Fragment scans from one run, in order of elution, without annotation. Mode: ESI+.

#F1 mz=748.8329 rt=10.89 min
-----
745.8443 : 10
745.5807 : 11
745.5157 : 40
745.1796 : 33
745.1196 : 10
744.8407 : 36
729.4825 : 10
726.8529 : 19
726.5179 : 46
726.1852 : 39
725.8388 : 67
725.7670 : 13
725.4990 : 100
725.4401 : 21
725.1551 : 14
709.3748 : 16
615.5903 : 11
447.9174 : 11
437.1969 : 10
362.9467 : 10
226.9566 : 15
158.9648 : 17
-----

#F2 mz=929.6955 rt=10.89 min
-----
916.4190 : 7
908.1217 : 8
901.6155 : 9
880.9429 : 7
880.2742 : 9
862.5891 : 9
853.5931 : 7
734.6536 : 7
624.8303 : 9
616.5851 : 45
616.4095 : 6
615.5814 : 100
587.5662 : 7
450.9704 : 10
362.9390 : 8
337.1018 : 9
320.8614 : 6
265.9622 : 7
226.9529 : 39
200.9529 : 7
163.0003 : 7
158.9654 : 18
-----

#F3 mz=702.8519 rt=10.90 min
-----
700.4708 : 8
699.9771 : 4
699.9410 : 4
699.6193 : 4
699.4720 : 16
698.9565 : 9
675.9545 : 6
566.8880 : 15
498.8954 : 19
431.9094 : 8
430.9167 : 69
364.9344 : 4
362.9266 : 27
294.9410 : 6
278.9259 : 4
229.0031 : 4
227.9554 : 5
226.9530 : 100
158.9656 : 23
90.9774 : 6
-----

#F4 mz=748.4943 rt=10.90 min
-----
748.4993 : 9
745.8595 : 19
745.5187 : 19
745.1725 : 59
744.8353 : 55
744.5031 : 47
726.8398 : 11
726.4992 : 32
726.1731 : 51
725.8384 : 100
725.7604 : 7
725.5068 : 80
725.1432 : 9
724.8203 : 19
710.3999 : 12
709.3825 : 13
701.4832 : 8
615.5863 : 7
430.9110 : 8
362.9312 : 8
226.9512 : 26
158.9627 : 13
-----

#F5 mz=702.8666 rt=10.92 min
-----
700.5007 : 7
699.9938 : 14
699.4649 : 11
698.9540 : 7
669.4316 : 6
566.8834 : 10
498.9038 : 15
431.9263 : 8
430.9164 : 68
365.1329 : 8
362.9279 : 39
227.9554 : 5
226.9527 : 100
158.9645 : 19
90.9767 : 7
-----

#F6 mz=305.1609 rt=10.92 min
-----
305.1601 : 100
303.1416 : 4
247.0461 : 4
213.2406 : 4
212.2305 : 3
170.9689 : 3
170.0353 : 6
91.0514 : 4
90.9777 : 4
-----

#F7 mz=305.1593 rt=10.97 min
-----
305.1563 : 100
303.1469 : 1
303.1055 : 2
233.0786 : 3
212.2334 : 6
172.0251 : 3
144.9831 : 1
129.9852 : 2
91.0566 : 2
80.0493 : 4
-----

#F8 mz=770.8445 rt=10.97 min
-----
769.2111 : 4
767.5265 : 5
760.0494 : 4
745.1695 : 6
744.8232 : 13
744.7748 : 4
744.4916 : 12
726.1616 : 8
634.8900 : 12
566.8860 : 13
499.9092 : 5
498.8994 : 32
430.9202 : 25
362.9231 : 28
227.9549 : 5
226.9529 : 100
158.9653 : 22
90.9764 : 10
-----

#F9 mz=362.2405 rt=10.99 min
-----
362.2407 : 100
243.0970 : 3
227.9537 : 4
226.9509 : 81
158.9635 : 59
105.0360 : 5
90.9760 : 69
-----

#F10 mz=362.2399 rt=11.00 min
-----
362.2404 : 100
360.3628 : 2
228.9707 : 2
227.9550 : 2
226.9496 : 36
226.9209 : 2
159.9698 : 2
158.9629 : 26
90.9762 : 37
-----

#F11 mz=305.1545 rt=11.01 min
-----
305.1562 : 100
303.1971 : 1
303.1443 : 3
229.1400 : 2
212.2360 : 2
168.0711 : 2
91.0555 : 7
80.0502 : 3
-----

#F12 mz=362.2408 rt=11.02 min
-----
362.2419 : 100
360.3568 : 2
360.2294 : 1
304.1495 : 1
226.9505 : 18
167.8010 : 1
158.9636 : 14
90.9755 : 17
-----

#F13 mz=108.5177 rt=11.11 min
-----
104.0192 : 10
99.9501 : 24
97.0080 : 9
96.0106 : 79
95.0146 : 9
91.0000 : 8
90.9488 : 6
87.0432 : 11
87.0046 : 100
82.9962 : 6
-----

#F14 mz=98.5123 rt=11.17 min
-----
97.0090 : 18
96.0096 : 49
95.9878 : 5
95.0126 : 4
90.9477 : 7
88.0053 : 7
87.0046 : 100
78.0012 : 11
-----

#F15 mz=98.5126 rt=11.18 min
-----
96.0085 : 83
95.0161 : 5
90.9467 : 17
87.0041 : 100
77.9995 : 6
-----

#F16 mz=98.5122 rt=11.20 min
-----
97.0098 : 8
96.0092 : 79
95.0113 : 7
90.9483 : 12
88.0046 : 4
87.0049 : 100
86.0949 : 5
77.9988 : 10
-----

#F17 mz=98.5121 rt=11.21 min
-----
97.0108 : 27
96.0091 : 100
90.9471 : 7
87.0049 : 55
86.0046 : 9
78.0016 : 8
-----

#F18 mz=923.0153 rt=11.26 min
-----
923.0126 : 100
854.2270 : 4
794.8635 : 6
789.9916 : 44
769.9912 : 5
744.2375 : 7
677.9663 : 31
675.9849 : 7
657.9578 : 5
566.9736 : 4
565.9504 : 13
495.9684 : 4
454.9414 : 7
453.9470 : 5
433.9409 : 8
337.9430 : 5
321.9336 : 13
319.9480 : 5
299.9271 : 5
254.9710 : 4
248.9189 : 4
234.9667 : 4
-----

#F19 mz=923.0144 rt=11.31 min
-----
923.0061 : 100
790.9893 : 21
789.9891 : 74
678.9689 : 11
677.9749 : 36
657.9746 : 10
655.9771 : 8
565.9578 : 17
563.9670 : 7
545.9675 : 9
543.9501 : 7
453.9425 : 10
451.9585 : 10
433.9468 : 14
341.9308 : 9
339.9388 : 6
321.9290 : 34
319.9309 : 8
299.9256 : 8
247.9327 : 28
245.9392 : 7
229.9198 : 13
-----

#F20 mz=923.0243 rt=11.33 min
-----
923.0113 : 100
790.9826 : 9
789.9904 : 63
678.9739 : 11
677.9778 : 24
675.9688 : 6
657.9727 : 6
566.9708 : 7
565.9606 : 15
545.9515 : 6
453.9535 : 16
451.9525 : 8
433.9518 : 7
337.1084 : 7
321.9289 : 15
319.9344 : 9
259.9373 : 6
250.9105 : 7
247.9322 : 14
245.9352 : 9
175.9897 : 6
83.0199 : 6
-----

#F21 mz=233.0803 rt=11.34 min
-----
233.0777 : 100
230.9306 : 4
221.9608 : 4
215.0112 : 5
211.9435 : 19
210.9623 : 6
209.9456 : 4
209.9219 : 4
209.0628 : 8
194.0325 : 3
193.9203 : 6
191.9352 : 4
188.9149 : 4
185.9589 : 4
179.1125 : 4
170.9177 : 7
169.9449 : 7
162.9667 : 3
152.9026 : 5
131.9742 : 5
105.0341 : 16
97.9665 : 5
-----

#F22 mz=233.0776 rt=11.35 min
-----
233.0815 : 100
229.9537 : 5
228.9643 : 6
227.9417 : 7
219.9372 : 6
218.0697 : 9
217.1131 : 4
215.0219 : 7
211.9377 : 15
209.9452 : 6
201.8669 : 5
197.0189 : 5
194.9394 : 4
193.9316 : 12
179.9942 : 4
179.0073 : 4
170.9108 : 5
169.9560 : 6
158.9709 : 5
116.9599 : 4
105.0313 : 9
99.0420 : 4
-----

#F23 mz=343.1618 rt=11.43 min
-----
341.2691 : 4
326.8911 : 4
306.8954 : 4
300.8878 : 9
296.8722 : 5
164.0782 : 25
163.0747 : 100
105.0357 : 13
95.0473 : 7
-----

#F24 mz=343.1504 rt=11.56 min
-----
322.0394 : 6
321.9440 : 5
319.9959 : 4
318.8211 : 6
315.8991 : 7
314.2171 : 8
284.8551 : 6
275.9257 : 6
271.8473 : 5
260.9827 : 6
204.9722 : 5
194.9046 : 5
164.0803 : 16
163.0751 : 100
105.0351 : 23
-----

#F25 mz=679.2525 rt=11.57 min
-----
650.6749 : 7
648.0710 : 9
647.8685 : 5
616.7964 : 11
613.7302 : 9
600.7807 : 9
594.8601 : 8
581.7691 : 5
565.6277 : 8
523.4453 : 9
417.7319 : 6
398.9056 : 6
367.1471 : 11
367.0486 : 7
366.1427 : 24
365.9726 : 5
365.1742 : 7
365.1333 : 100
338.1038 : 9
337.1020 : 48
149.0606 : 6
105.0372 : 6
-----

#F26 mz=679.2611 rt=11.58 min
-----
666.9198 : 7
665.6419 : 9
638.9363 : 7
630.7217 : 6
623.0296 : 6
621.9050 : 7
579.9327 : 6
574.8423 : 8
528.7592 : 8
504.3482 : 12
490.7357 : 8
420.7876 : 7
410.8680 : 6
406.8464 : 6
368.7761 : 6
366.1416 : 39
365.1354 : 100
338.1035 : 25
337.1011 : 69
286.8889 : 6
105.0350 : 7
77.0374 : 8
-----

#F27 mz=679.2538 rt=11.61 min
-----
655.7541 : 6
589.1099 : 5
575.9143 : 8
552.0269 : 5
507.1878 : 8
413.7900 : 9
408.7645 : 6
366.1381 : 14
365.1372 : 100
365.0839 : 7
362.7306 : 8
356.9135 : 9
338.1130 : 12
338.0296 : 5
337.1048 : 34
337.0521 : 11
334.3510 : 8
267.1567 : 6
243.1111 : 5
115.9793 : 6
-----

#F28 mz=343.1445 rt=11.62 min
-----
341.1742 : 5
327.2047 : 5
322.3697 : 4
312.8991 : 5
309.2054 : 5
287.9152 : 4
283.0288 : 5
276.9044 : 4
272.8774 : 5
265.0449 : 4
238.8785 : 4
228.9409 : 6
226.9915 : 5
208.8610 : 6
189.8858 : 4
178.9868 : 4
176.9788 : 4
164.0774 : 10
163.0741 : 100
105.0337 : 31
77.0388 : 11
-----

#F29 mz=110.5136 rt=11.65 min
-----
106.0163 : 9
105.0187 : 17
100.9444 : 8
99.0118 : 13
97.0102 : 10
96.0093 : 100
88.0044 : 23
87.0040 : 89
-----

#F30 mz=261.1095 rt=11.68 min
-----
261.1115 : 100
255.0054 : 11
226.8871 : 8
225.9371 : 9
225.0624 : 7
217.9654 : 8
216.9276 : 6
206.9984 : 6
193.1876 : 6
172.9455 : 5
134.0969 : 6
-----

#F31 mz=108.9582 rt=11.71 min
-----
99.0137 : 8
98.0074 : 8
96.1083 : 6
96.0090 : 28
95.9832 : 7
95.0112 : 22
87.0052 : 100
85.9994 : 9
-----

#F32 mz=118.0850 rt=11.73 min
-----
118.0870 : 100
112.9548 : 6
85.9477 : 12
76.9338 : 8
-----

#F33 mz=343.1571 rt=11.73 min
-----
239.0002 : 4
164.0769 : 15
163.0761 : 100
162.8112 : 5
106.0387 : 7
105.0325 : 40
-----

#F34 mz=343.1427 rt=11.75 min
-----
338.9802 : 4
314.8752 : 5
298.0530 : 5
255.8906 : 5
249.0438 : 5
175.0572 : 6
164.0791 : 13
163.0745 : 100
105.0348 : 14
-----

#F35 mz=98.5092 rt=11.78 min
-----
96.0100 : 100
90.9456 : 12
88.0230 : 8
87.0044 : 90
86.0045 : 8
-----

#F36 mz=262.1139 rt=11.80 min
-----
235.8989 : 43
190.9626 : 41
174.9680 : 41
162.9233 : 37
154.9803 : 45
153.0891 : 33
149.0695 : 100
106.0376 : 43
95.0446 : 63
-----

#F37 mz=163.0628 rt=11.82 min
-----
154.9649 : 11
145.0677 : 8
145.0280 : 8
139.9896 : 8
131.0482 : 10
117.9839 : 17
105.0331 : 100
91.0549 : 11
-----

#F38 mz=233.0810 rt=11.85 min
-----
233.0777 : 100
218.0700 : 3
211.9394 : 2
210.9231 : 2
209.1015 : 2
209.0589 : 11
197.0177 : 2
185.1255 : 3
172.8169 : 5
162.9646 : 2
154.9414 : 3
150.9803 : 3
149.0964 : 4
105.0314 : 7
-----

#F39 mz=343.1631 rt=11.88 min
-----
164.0784 : 12
163.0754 : 100
105.0328 : 12
-----

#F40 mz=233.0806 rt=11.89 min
-----
233.0771 : 100
230.0834 : 6
221.9330 : 5
215.0207 : 9
209.9053 : 4
209.2589 : 4
209.0679 : 7
197.0136 : 3
188.9294 : 5
186.9584 : 3
184.9578 : 3
178.9975 : 4
164.9307 : 5
152.9946 : 5
105.0352 : 11
105.0172 : 7
-----

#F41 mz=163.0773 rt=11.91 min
-----
163.0759 : 100
142.0331 : 7
140.9795 : 9
131.9700 : 7
119.9507 : 5
117.9793 : 9
105.0326 : 49
-----

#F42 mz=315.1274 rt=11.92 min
-----
150.0625 : 16
149.0592 : 100
105.0339 : 11
-----

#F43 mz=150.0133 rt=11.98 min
-----
150.0153 : 45
140.9509 : 8
135.1055 : 29
134.0975 : 9
131.9991 : 11
127.0508 : 13
122.0601 : 11
122.0148 : 9
120.0857 : 16
105.0332 : 100
-----

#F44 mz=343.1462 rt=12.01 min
-----
333.1120 : 5
329.8507 : 4
216.9547 : 5
164.0808 : 18
163.0755 : 100
122.9153 : 6
105.0333 : 35
-----

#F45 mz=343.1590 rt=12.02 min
-----
291.1598 : 5
164.0782 : 14
163.0746 : 100
105.0330 : 24
-----

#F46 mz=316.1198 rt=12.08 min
-----
150.0632 : 19
149.0596 : 100
105.0337 : 14
-----

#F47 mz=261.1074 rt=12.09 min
-----
261.1089 : 100
255.0519 : 7
244.9364 : 6
240.9057 : 7
238.9228 : 6
229.0305 : 6
227.9679 : 6
219.9875 : 6
-----

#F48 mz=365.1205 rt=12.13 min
-----
348.2119 : 94
341.3651 : 90
328.9438 : 65
318.3532 : 100
316.0196 : 97
312.8798 : 84
303.2018 : 87
281.1078 : 84
277.9234 : 65
262.8958 : 52
251.0951 : 74
243.0976 : 84
225.8637 : 81
216.9281 : 94
169.9729 : 55
163.9095 : 61
101.0595 : 68
-----

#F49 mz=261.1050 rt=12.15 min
-----
257.9420 : 32
256.9456 : 36
250.9384 : 52
249.0503 : 52
246.0670 : 38
241.9133 : 60
235.1080 : 60
226.8700 : 38
210.9665 : 56
177.9481 : 46
171.0144 : 44
155.9739 : 52
140.9588 : 40
105.0327 : 100
-----

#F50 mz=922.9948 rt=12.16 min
-----
921.1405 : 9
808.0037 : 10
790.9912 : 14
789.9871 : 100
678.9667 : 23
677.9764 : 68
657.9654 : 19
585.9833 : 8
565.9664 : 29
545.9614 : 15
543.9715 : 12
453.9548 : 22
433.9480 : 15
411.9445 : 9
339.9426 : 26
321.9261 : 27
319.9316 : 12
250.9129 : 11
247.9337 : 28
246.9188 : 13
245.9367 : 20
237.9738 : 8
-----

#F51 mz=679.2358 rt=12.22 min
-----
639.4062 : 4
634.3264 : 5
616.6996 : 5
600.5366 : 5
597.6552 : 6
588.6335 : 4
575.1412 : 5
532.9066 : 6
466.9507 : 5
439.7183 : 4
405.1500 : 5
395.0087 : 5
367.1473 : 6
366.1360 : 21
365.1345 : 100
365.0491 : 7
359.6737 : 4
347.0143 : 6
342.0910 : 5
338.1031 : 18
337.1050 : 38
149.0623 : 6
-----

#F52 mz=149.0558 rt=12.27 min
-----
135.1033 : 17
132.0018 : 17
122.0203 : 8
115.9751 : 7
105.0331 : 100
78.9956 : 9
-----

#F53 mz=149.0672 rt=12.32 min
-----
135.1031 : 15
134.1058 : 18
130.9470 : 17
128.0043 : 15
126.9726 : 10
105.0342 : 100
-----

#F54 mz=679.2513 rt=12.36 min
-----
587.9471 : 4
586.5116 : 4
571.8444 : 5
466.8220 : 5
416.8209 : 7
375.9514 : 5
367.1172 : 4
366.1188 : 6
365.1380 : 100
338.1120 : 13
337.1026 : 54
228.9959 : 5
149.0598 : 6
-----

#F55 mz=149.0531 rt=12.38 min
-----
138.9547 : 5
135.1123 : 10
132.0033 : 8
131.9643 : 7
130.0083 : 5
106.0406 : 8
105.0333 : 100
95.0485 : 21
90.9456 : 7
-----

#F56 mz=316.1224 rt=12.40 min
-----
150.0625 : 15
149.0598 : 100
105.0349 : 13
-----

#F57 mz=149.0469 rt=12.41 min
-----
136.1064 : 5
134.0973 : 8
130.0040 : 6
107.0521 : 6
106.9919 : 6
106.0404 : 7
105.0333 : 100
105.0089 : 7
82.0587 : 10
-----

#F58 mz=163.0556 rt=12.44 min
-----
149.1010 : 11
140.9475 : 14
140.0355 : 13
118.9204 : 11
117.9788 : 12
107.0462 : 13
106.0312 : 13
105.0342 : 100
104.0138 : 10
-----

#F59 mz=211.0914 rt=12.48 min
-----
211.0945 : 6
209.1704 : 6
197.9976 : 7
195.1259 : 12
193.9285 : 6
192.8723 : 5
184.1195 : 5
176.9820 : 6
176.0950 : 9
150.0656 : 7
149.0599 : 100
147.0043 : 4
138.9844 : 7
106.0306 : 4
105.0352 : 38
105.0094 : 7
84.9597 : 7
-----

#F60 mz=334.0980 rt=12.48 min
-----
150.0628 : 11
149.0595 : 100
105.0317 : 8
-----

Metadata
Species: Homo sapiens
Acquired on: maXis
Preparation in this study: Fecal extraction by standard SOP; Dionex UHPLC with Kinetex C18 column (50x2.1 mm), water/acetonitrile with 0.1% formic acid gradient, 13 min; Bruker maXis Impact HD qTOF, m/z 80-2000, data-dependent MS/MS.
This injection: material: feces
Study: Danone fermentation study
